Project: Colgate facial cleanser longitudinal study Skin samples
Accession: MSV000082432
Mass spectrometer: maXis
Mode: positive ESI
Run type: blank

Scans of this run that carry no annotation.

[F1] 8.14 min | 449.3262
161.0979; 11
161.1303; 4
167.1373; 6
175.1573; 4
177.0922; 9
181.1382; 5
191.1104; 5
193.1246; 6
201.1625; 6
221.1527; 9
264.1687; 6
275.1890; 4
291.1722; 4
297.2625; 5
321.1299; 4
378.2835; 5
405.3351; 6
429.3838; 9
433.3711; 8
447.2752; 3
447.3604; 7
449.3196; 100

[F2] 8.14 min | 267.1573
97.0621; 62
131.0668; 49
189.1290; 9
205.1858; 46
249.1478; 100
263.8803; 42

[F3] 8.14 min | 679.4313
87.0473; 28
100.1068; 35
117.0793; 33
133.1048; 30
175.1344; 79
183.1031; 32
196.1047; 29
197.1166; 48
227.1314; 52
271.1626; 33
325.1504; 37
349.2567; 29
351.2570; 28
365.1367; 100
366.1316; 28
385.2419; 54
401.2198; 59
505.3239; 31
676.4857; 51
677.4201; 78
677.4721; 100
677.5414; 46

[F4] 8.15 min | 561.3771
119.0817; 12
122.0338; 11
163.1455; 8
167.0558; 9
177.1507; 8
181.0853; 8
193.1247; 8
197.1270; 13
223.1386; 9
227.1565; 11
257.2368; 12
261.1258; 9
264.1674; 8
299.1378; 8
302.1730; 10
305.1500; 9
307.1402; 8
349.2851; 9
389.1254; 10
443.2366; 7
559.3887; 37
561.3754; 100

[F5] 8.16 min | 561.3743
100.1086; 4
161.0964; 7
176.1313; 6
193.0299; 7
197.1335; 4
201.1366; 5
209.1511; 6
231.0627; 4
239.2374; 5
249.1083; 5
250.1097; 17
255.1204; 4
263.1591; 7
266.1125; 4
327.1875; 4
363.2825; 5
395.2469; 5
428.3003; 4
439.8189; 5
531.3536; 5
559.3978; 31
561.3754; 100

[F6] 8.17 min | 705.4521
165.0861; 8
175.1312; 8
177.1273; 8
223.1228; 9
227.1204; 9
239.2260; 8
259.1741; 10
275.2042; 9
297.1708; 8
305.1443; 11
344.1671; 8
365.1332; 9
366.1397; 13
392.1830; 10
402.2370; 8
425.2933; 8
449.3169; 12
671.4615; 11
702.4543; 8
703.4721; 44
703.5259; 17
705.4487; 100

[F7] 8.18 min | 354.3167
97.1013; 12
99.0440; 3
111.0618; 5
113.0748; 6
131.0850; 4
135.0538; 3
147.0771; 3
175.1073; 4
207.1301; 4
223.0882; 4
230.1282; 4
251.2656; 4
295.2841; 4
313.2906; 12
314.2953; 8
331.3006; 81
332.3060; 24
333.3128; 4
349.3200; 7
352.2115; 4
352.2352; 4
354.3154; 100

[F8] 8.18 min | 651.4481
95.0486; 3
101.0723; 3
149.0916; 3
189.1587; 3
196.0664; 3
223.0809; 2
227.1209; 4
231.1055; 2
249.1434; 3
337.1001; 10
395.2096; 11
396.2008; 3
465.3410; 3
484.3738; 3
493.3562; 2
555.3511; 3
633.4589; 3
635.4507; 3
637.4231; 2
648.4929; 3
649.4281; 8
651.4442; 100

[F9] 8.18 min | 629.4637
171.1011; 26
188.1107; 18
213.1113; 33
227.1226; 29
231.1241; 31
245.1381; 26
313.2714; 46
355.2150; 100
356.2276; 34
373.2238; 77
374.2219; 31
403.2312; 17
411.3653; 17
441.3611; 44
455.3933; 17
456.3752; 18
469.3568; 54
483.3618; 36
484.4172; 18
611.4483; 63
612.4636; 25
613.4346; 17

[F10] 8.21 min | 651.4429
95.0832; 26
125.0982; 28
137.1394; 22
154.0907; 21
218.1670; 21
227.1206; 59
242.2803; 20
267.1183; 33
267.1700; 21
323.1451; 20
337.1079; 46
337.1603; 30
338.0996; 30
339.3441; 22
357.2190; 23
395.1975; 23
397.2233; 60
465.3745; 24
592.4643; 22
648.4852; 26
649.4242; 85
651.4348; 100

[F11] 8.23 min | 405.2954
136.0749; 2
149.0554; 10
150.0583; 3
167.0643; 2
171.1339; 3
179.0929; 1
189.1618; 2
195.1145; 3
197.0838; 1
209.0701; 1
244.8885; 2
255.1155; 3
343.1708; 3
349.1928; 3
351.1708; 2
371.1834; 2
400.4101; 1
405.2959; 100

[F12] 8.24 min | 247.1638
110.0694; 22
124.0845; 100
133.0590; 5
164.0730; 10
165.1085; 21
206.1410; 12
247.1615; 73

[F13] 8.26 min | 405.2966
149.0525; 20
171.1362; 15
175.1118; 3
203.1765; 13
235.0845; 11
282.1343; 13
341.1888; 11
345.1890; 11
349.1552; 4
365.1286; 6
405.2976; 100

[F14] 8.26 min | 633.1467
95.0890; 14
125.0575; 12
141.1252; 12
161.0985; 16
207.1417; 16
231.0913; 14
245.0616; 12
275.1263; 13
287.0056; 13
293.1703; 14
313.1731; 16
319.2221; 15
323.1477; 13
332.2252; 14
336.1785; 12
367.1710; 14
630.4164; 13
630.4485; 12
631.2868; 12
631.3692; 13
631.4200; 34
633.1536; 100

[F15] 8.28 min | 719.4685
171.1195; 8
194.1189; 6
197.1323; 8
211.1255; 8
233.1790; 7
249.1201; 7
251.1219; 7
299.1741; 6
307.1522; 7
325.2689; 7
326.2069; 7
363.2432; 7
375.2122; 6
419.2251; 7
531.3607; 6
617.4113; 6
665.5627; 8
703.5164; 6
716.4775; 10
717.4820; 23
717.6884; 6
719.4666; 100

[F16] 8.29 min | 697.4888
109.0631; 26
111.0771; 30
171.0988; 35
183.9911; 33
189.1139; 32
207.0888; 24
225.0387; 29
227.1271; 100
313.2749; 23
315.2878; 24
378.2611; 23
389.1902; 22
397.2190; 68
401.2318; 39
403.2421; 35
415.2277; 32
416.2304; 24
507.3832; 22
509.3826; 67
680.4710; 37
695.4634; 49
697.4800; 48

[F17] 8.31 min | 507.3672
167.0993; 6
191.1758; 10
207.1075; 8
221.1313; 6
241.1967; 7
241.2237; 6
261.2292; 6
265.1035; 5
307.1756; 6
309.1369; 5
309.1635; 6
327.3149; 7
442.3606; 5
446.8929; 5
447.3519; 13
464.4346; 5
504.3435; 6
505.3037; 9
505.3401; 26
505.3766; 13
505.4230; 8
507.3729; 100

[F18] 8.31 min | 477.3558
97.0605; 7
141.0927; 7
170.0897; 6
189.0816; 5
192.1403; 3
193.0885; 7
194.1092; 3
207.1330; 6
221.1059; 5
225.1683; 6
277.1064; 4
286.2273; 3
290.2023; 6
321.2349; 6
387.3076; 8
418.3025; 5
442.3588; 4
459.3177; 6
474.3151; 9
475.3430; 13
477.3502; 100

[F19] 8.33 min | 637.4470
140.0789; 4
162.0954; 5
165.1270; 4
181.0868; 4
195.1391; 4
203.1215; 4
237.1459; 4
267.1525; 4
287.1930; 5
321.1920; 5
322.1666; 4
345.1620; 6
351.1700; 6
361.1892; 5
367.2451; 5
451.3503; 5
463.3496; 5
467.3718; 4
533.3209; 4
635.4139; 7
635.4619; 13
637.4396; 100

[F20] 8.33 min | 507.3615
93.0664; 46
95.0484; 50
101.0937; 44
109.0691; 48
123.0791; 41
123.1164; 33
173.0908; 40
179.1057; 100
187.1581; 45
193.1227; 50
207.1034; 33
211.1474; 27
226.1680; 28
239.2363; 27
249.0999; 31
249.1417; 35
251.1212; 81
251.1404; 47
369.3184; 29
459.3975; 29
505.3520; 99
505.4140; 39

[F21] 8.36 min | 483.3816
121.0685; 11
124.0891; 7
135.1140; 7
138.0541; 6
159.1094; 6
179.1021; 7
193.1290; 9
199.1271; 9
204.1407; 9
211.1233; 6
221.2242; 6
237.1040; 6
237.1229; 10
315.3026; 7
339.3152; 8
464.3557; 8
466.3751; 9
466.4116; 7
480.5387; 6
481.2507; 9
481.3684; 20
483.3818; 100

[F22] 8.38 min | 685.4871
87.0442; 51
195.0993; 79
197.1027; 55
227.1223; 82
234.1217; 46
241.1010; 46
241.1481; 46
242.2955; 44
245.1960; 54
247.1670; 48
295.0034; 56
313.2732; 44
355.2348; 44
369.1960; 79
387.2532; 79
407.2435; 49
411.2433; 97
415.1889; 46
497.3899; 100
683.4998; 74
683.9140; 52
685.4944; 84

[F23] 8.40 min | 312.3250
102.0957; 13
127.1092; 20
135.0761; 8
163.1480; 14
181.1218; 16
187.1457; 22
201.1550; 8
212.1298; 16
237.1282; 6
241.1048; 12
253.1514; 13
270.2762; 22
293.2039; 16
295.2181; 8
312.3289; 100

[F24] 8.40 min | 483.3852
99.0401; 13
127.0720; 9
137.1309; 14
151.1097; 13
161.0995; 12
175.1242; 12
177.0919; 10
181.1165; 10
193.1221; 23
194.1745; 11
195.1472; 9
211.0932; 11
211.1334; 100
212.1365; 34
213.1419; 9
253.0956; 13
280.2319; 16
291.1611; 12
339.3165; 12
447.3428; 9
467.3682; 12
481.3642; 17

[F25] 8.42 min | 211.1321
79.0537; 28
99.0403; 40
101.0614; 93
113.0588; 34
119.0844; 19
158.0991; 25
165.1232; 22
166.1295; 25
175.1079; 22
193.1174; 34
193.1533; 5
211.1287; 100

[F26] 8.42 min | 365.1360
109.1010; 7
111.1165; 11
169.1898; 14
207.1332; 9
243.0882; 14
267.1146; 7
332.2513; 8
334.1695; 11
363.1709; 13
365.1351; 100

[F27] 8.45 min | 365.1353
164.0770; 5
193.0810; 6
231.0868; 4
237.1022; 7
306.1743; 6
307.1445; 9
362.3078; 7
363.2499; 6
363.2850; 4
365.1306; 100

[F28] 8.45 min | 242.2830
153.0925; 100
205.0891; 80
206.1835; 51
214.1183; 57

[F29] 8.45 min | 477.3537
99.0409; 5
137.0594; 7
149.1329; 5
160.1289; 7
163.0726; 4
165.1625; 3
169.0757; 4
173.0788; 6
175.0718; 4
183.0921; 5
223.1292; 4
223.1978; 4
225.0704; 5
225.1064; 4
362.2025; 8
373.2028; 4
407.2805; 4
439.3689; 4
457.2606; 5
474.3275; 5
475.2621; 5
477.3540; 100

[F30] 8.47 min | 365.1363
133.0976; 7
157.0849; 5
162.0055; 3
167.0966; 9
179.1422; 6
195.0560; 9
206.1107; 2
219.0376; 7
268.7988; 6
283.1479; 8
319.2140; 4
321.1536; 5
325.1920; 6
329.1747; 7
331.2013; 5
347.3215; 8
363.2960; 6
365.1343; 100

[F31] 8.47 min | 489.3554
105.0715; 12
111.0442; 8
117.0527; 6
133.0616; 7
162.1030; 6
189.0921; 6
195.1155; 12
207.1002; 6
213.1445; 6
217.1137; 8
233.1142; 7
235.1296; 40
236.1282; 8
270.1669; 9
279.1512; 7
283.2565; 7
311.2474; 8
473.3209; 21
486.3689; 6
487.2146; 12
487.3527; 14
489.3495; 100

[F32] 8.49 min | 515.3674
129.0882; 11
138.0633; 10
151.0786; 11
161.1379; 8
203.1759; 13
211.1321; 10
221.1608; 11
229.1071; 9
233.1156; 35
234.1182; 8
235.1327; 14
243.1672; 8
248.2448; 8
261.1439; 54
262.1468; 11
279.1638; 10
313.2726; 11
346.0833; 8
456.3806; 13
497.4085; 8
513.4069; 38
515.3716; 100

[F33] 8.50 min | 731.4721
83.0844; 26
105.0650; 24
118.0861; 18
171.1015; 24
175.1339; 19
181.0744; 18
223.1050; 31
233.1722; 33
242.2169; 18
274.1774; 22
293.1793; 21
294.1814; 20
299.1164; 18
307.1473; 21
390.2361; 20
420.2016; 19
461.3610; 20
717.4814; 23
728.5259; 30
729.4839; 33
729.5365; 42
731.4626; 100

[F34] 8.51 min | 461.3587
123.1229; 6
129.0843; 6
171.1410; 6
177.0874; 6
187.1453; 6
192.9911; 9
205.1199; 18
206.1152; 6
244.2194; 9
297.1518; 6
321.2556; 6
329.1928; 6
355.0645; 6
372.2390; 6
392.3822; 6
425.3365; 6
443.2776; 7
443.3848; 11
458.8615; 7
459.2691; 5
459.3452; 10
461.3571; 100

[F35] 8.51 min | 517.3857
76.0408; 6
113.0583; 6
159.1114; 5
179.1569; 8
199.1406; 4
211.0550; 5
219.1732; 5
233.1160; 23
235.1313; 9
251.0794; 4
259.1356; 5
261.1438; 47
262.1469; 13
281.2143; 4
327.2896; 5
366.1392; 4
403.2873; 6
514.4221; 6
515.3121; 7
515.3729; 22
515.4467; 4
517.3864; 100

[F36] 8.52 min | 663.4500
106.0731; 21
118.0876; 34
124.0852; 28
139.0409; 29
157.0895; 26
163.0777; 24
168.0751; 20
189.1307; 20
197.1298; 24
203.1243; 30
203.1773; 20
206.1372; 28
225.1172; 21
343.2426; 24
349.1965; 25
355.2287; 26
375.3032; 23
453.3850; 28
507.3071; 23
534.4646; 21
660.4990; 40
661.4583; 100

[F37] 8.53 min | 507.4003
95.0480; 12
120.0856; 10
123.0416; 8
123.1191; 9
125.0682; 9
161.1010; 9
161.1302; 9
163.0716; 9
166.1024; 11
223.1303; 100
224.1322; 22
255.2083; 10
267.2606; 8
304.9806; 9
338.9963; 13
458.4180; 10
467.3586; 8
477.3577; 9
491.3673; 8
505.3603; 19
505.3918; 12
507.3990; 87

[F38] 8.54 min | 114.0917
111.9669; 11
114.0911; 100

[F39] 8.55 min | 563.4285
101.0738; 17
150.1075; 14
165.1151; 14
166.0998; 15
167.0733; 16
171.1091; 17
177.0894; 16
189.1248; 14
233.1174; 19
259.1739; 14
265.1086; 17
282.2744; 16
287.2192; 15
307.1907; 58
308.1947; 24
409.3226; 14
518.3678; 13
560.4039; 18
560.5276; 17
561.3308; 63
561.4185; 94
563.4225; 100

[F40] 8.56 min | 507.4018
97.0609; 18
109.1040; 29
111.0775; 12
131.0850; 17
151.1411; 12
168.1128; 14
195.1050; 16
220.0632; 17
223.1288; 100
234.1490; 12
252.1721; 13
263.1357; 21
291.2286; 16
322.2499; 12
385.3722; 12
475.3834; 17
487.2592; 13
491.4212; 12
504.3546; 17
505.3495; 16
505.3897; 41
507.4086; 95

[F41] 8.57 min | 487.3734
109.1021; 18
153.1278; 14
165.1304; 14
175.1078; 19
183.1057; 11
205.1197; 32
212.1227; 13
231.0970; 44
233.1124; 15
234.1216; 15
259.2481; 12
386.2767; 16
416.4099; 15
457.3807; 7
484.2589; 12
484.3851; 8
485.2375; 6
485.3414; 27
485.3960; 30
487.3738; 100

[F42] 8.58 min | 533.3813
122.0733; 2
126.0985; 2
162.1327; 2
175.1450; 2
188.0770; 2
194.1230; 2
235.1353; 2
249.1836; 2
255.2315; 5
262.2484; 3
267.1522; 1
279.1538; 5
280.2561; 2
290.1896; 2
353.3227; 2
354.3172; 2
407.3045; 2
419.2404; 3
432.4441; 2
504.4700; 2
531.3737; 6
533.3784; 100

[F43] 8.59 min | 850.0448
163.0931; 6
193.1303; 6
233.1723; 8
239.1649; 7
317.9481; 6
319.2296; 6
329.1532; 6
341.1623; 7
369.2246; 7
445.3174; 8
533.3817; 10
534.3949; 9
535.3958; 10
544.9921; 8
661.4536; 6
675.9910; 12
808.0042; 100
808.9993; 12
846.5896; 6
847.5463; 12
847.5938; 17
850.0437; 37

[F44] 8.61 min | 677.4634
87.0461; 9
95.0517; 5
99.0412; 3
107.0817; 5
175.1333; 9
189.1309; 4
203.1277; 6
209.0843; 3
211.0937; 4
233.1792; 4
251.1254; 6
261.1747; 4
273.2015; 4
307.1873; 4
365.1349; 5
421.2072; 4
421.2285; 4
505.3837; 4
519.3813; 4
674.4639; 3
675.4605; 14
677.4651; 100

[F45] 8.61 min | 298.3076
85.0635; 59
151.1453; 49
181.1444; 90
197.0799; 100
236.1740; 45
247.2009; 59
256.2737; 72
257.2531; 80
267.1897; 45
280.1927; 92

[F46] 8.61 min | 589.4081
75.0435; 9
121.0989; 12
147.0828; 7
155.0873; 7
165.0897; 7
165.1299; 9
175.1301; 9
179.0674; 9
182.0513; 9
187.1120; 7
210.1246; 8
275.1617; 9
310.3033; 11
366.1522; 6
406.2245; 7
474.3556; 7
559.3019; 7
573.4448; 7
586.4164; 8
587.3978; 16
587.4373; 16
589.4075; 100

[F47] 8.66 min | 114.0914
114.0251; 17
114.0907; 100
114.1912; 5

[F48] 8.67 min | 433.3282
149.0929; 4
161.1280; 4
177.0785; 4
228.9918; 4
235.2347; 5
255.1607; 5
281.0923; 4
294.2618; 5
300.0314; 3
321.1436; 4
323.2178; 4
391.1771; 4
395.3637; 4
397.3546; 4
399.3504; 3
413.3790; 6
415.3473; 3
431.2379; 3
431.2582; 3
431.2989; 3
431.3817; 5
433.3249; 100

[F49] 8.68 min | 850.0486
87.0446; 4
117.0914; 7
123.0392; 6
214.1143; 4
217.1952; 4
236.9570; 6
239.0883; 7
299.9264; 4
310.0864; 5
328.9646; 5
359.1487; 4
433.3328; 5
442.3874; 4
543.9582; 8
565.9891; 4
635.9967; 4
655.9680; 6
675.9803; 10
808.0007; 100
809.0005; 8
847.5764; 10
850.0463; 42

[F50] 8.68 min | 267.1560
147.8986; 3
171.1134; 17
189.1616; 16
193.0889; 19
209.0728; 10
209.1217; 15
231.1284; 14
267.1537; 100

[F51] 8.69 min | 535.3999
97.0641; 18
109.0980; 22
121.0640; 20
159.1184; 21
170.1212; 16
187.1050; 17
215.1872; 17
237.2263; 16
251.1312; 22
252.1652; 19
255.2325; 23
259.1624; 20
281.2989; 29
282.2794; 26
283.2839; 26
299.3104; 39
325.2744; 17
475.3015; 16
532.3637; 16
533.3988; 24
533.5178; 17
535.3942; 100

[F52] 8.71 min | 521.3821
108.0421; 51
114.0608; 33
159.0741; 32
159.1132; 33
168.0853; 61
183.1049; 53
189.0829; 32
199.1554; 50
203.1450; 51
207.0968; 66
209.1237; 32
223.0957; 32
237.1595; 32
249.1558; 36
263.1716; 36
267.1950; 34
365.2841; 36
462.3914; 34
505.3583; 47
518.3804; 72
519.3586; 100
519.3986; 87

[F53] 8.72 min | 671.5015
117.0895; 37
157.0858; 21
171.1002; 27
189.1086; 36
227.1240; 43
233.1755; 21
245.1339; 52
341.3095; 19
369.2227; 59
387.2301; 100
411.3393; 31
411.3566; 31
415.2045; 21
417.2243; 83
418.2292; 20
483.4046; 27
484.3984; 27
511.3957; 41
512.3940; 25
653.4964; 70
654.4860; 26
668.4659; 18

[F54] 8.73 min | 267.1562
111.1211; 24
139.0712; 25
149.0980; 21
159.1130; 20
169.0843; 21
179.1376; 20
207.2054; 9
249.1519; 23
251.1806; 22
267.1553; 100

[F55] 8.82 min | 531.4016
97.0984; 15
123.1233; 11
193.1238; 41
203.1284; 15
205.0976; 14
213.1283; 13
248.1749; 13
275.1624; 100
276.1588; 23
290.1705; 11
369.3572; 12
377.2956; 13
405.3731; 12
407.3944; 13
469.3913; 11
503.4319; 20
512.4042; 11
513.3976; 15
529.2495; 11
529.4081; 28
529.4854; 14
531.3972; 77

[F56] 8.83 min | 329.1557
98.9827; 14
124.0851; 13
174.9912; 16
263.1945; 11
289.1924; 11
292.1994; 13
311.2274; 18
327.3513; 17
329.1581; 100

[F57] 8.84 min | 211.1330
95.0512; 5
99.0443; 27
101.0579; 13
102.0655; 5
105.0670; 5
113.0587; 14
114.0623; 5
125.0503; 9
133.0703; 5
133.0998; 11
147.0612; 5
149.0647; 4
153.0897; 7
153.1265; 3
165.1208; 5
170.1147; 4
175.1171; 19
193.1229; 30
194.1213; 7
211.1347; 100

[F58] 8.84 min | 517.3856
81.0276; 2
115.0726; 3
117.0874; 2
183.0638; 2
195.1344; 2
211.1303; 2
217.1188; 2
233.1157; 55
234.1192; 7
235.1320; 6
236.1315; 2
261.1482; 5
354.3211; 2
367.1650; 2
500.2313; 2
515.3591; 12
517.3857; 100

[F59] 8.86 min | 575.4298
125.0957; 4
140.0836; 6
184.0993; 4
191.1111; 4
195.1397; 5
203.1814; 6
225.1318; 5
229.1675; 5
233.1655; 5
267.1707; 4
293.1725; 6
295.2288; 5
301.1767; 6
317.1697; 22
318.1739; 5
319.1898; 100
320.1923; 24
321.1844; 5
357.1879; 6
572.4241; 4
573.4100; 33
575.4235; 85

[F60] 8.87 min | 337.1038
108.0514; 4
111.1167; 5
114.0851; 7
193.1212; 7
212.1979; 5
221.1863; 1
223.0934; 7
236.1737; 6
240.2401; 7
275.1653; 4
278.2407; 4
303.3088; 7
319.2317; 6
321.3105; 5
335.0966; 5
335.1350; 2
335.1838; 4
335.2166; 6
335.3044; 3
337.1047; 100

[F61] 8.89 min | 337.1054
97.0061; 9
121.1046; 10
163.1471; 9
165.0851; 6
177.1586; 6
209.1530; 8
211.2020; 6
212.0998; 8
219.1437; 5
221.1529; 5
276.1649; 7
335.1672; 9
335.2303; 11
337.1026; 100

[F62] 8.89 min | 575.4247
163.1432; 8
196.1064; 9
217.1677; 9
243.1752; 9
251.1659; 8
259.1652; 8
265.1181; 14
277.2133; 10
293.1802; 19
294.1713; 11
302.1704; 9
317.1690; 11
319.1867; 100
320.1891; 15
323.2866; 9
412.3609; 17
517.3900; 9
538.4291; 12
559.4768; 9
573.3198; 8
573.4227; 26
575.4232; 76

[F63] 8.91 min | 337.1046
100.0749; 7
100.1111; 10
111.0809; 12
139.1100; 7
167.1261; 13
175.1120; 11
177.1603; 3
221.1167; 17
234.1626; 3
251.1742; 3
277.1379; 11
298.3069; 9
301.1809; 9
308.1084; 12
321.2458; 8
321.3147; 9
335.1756; 12
335.2019; 6
337.1033; 100
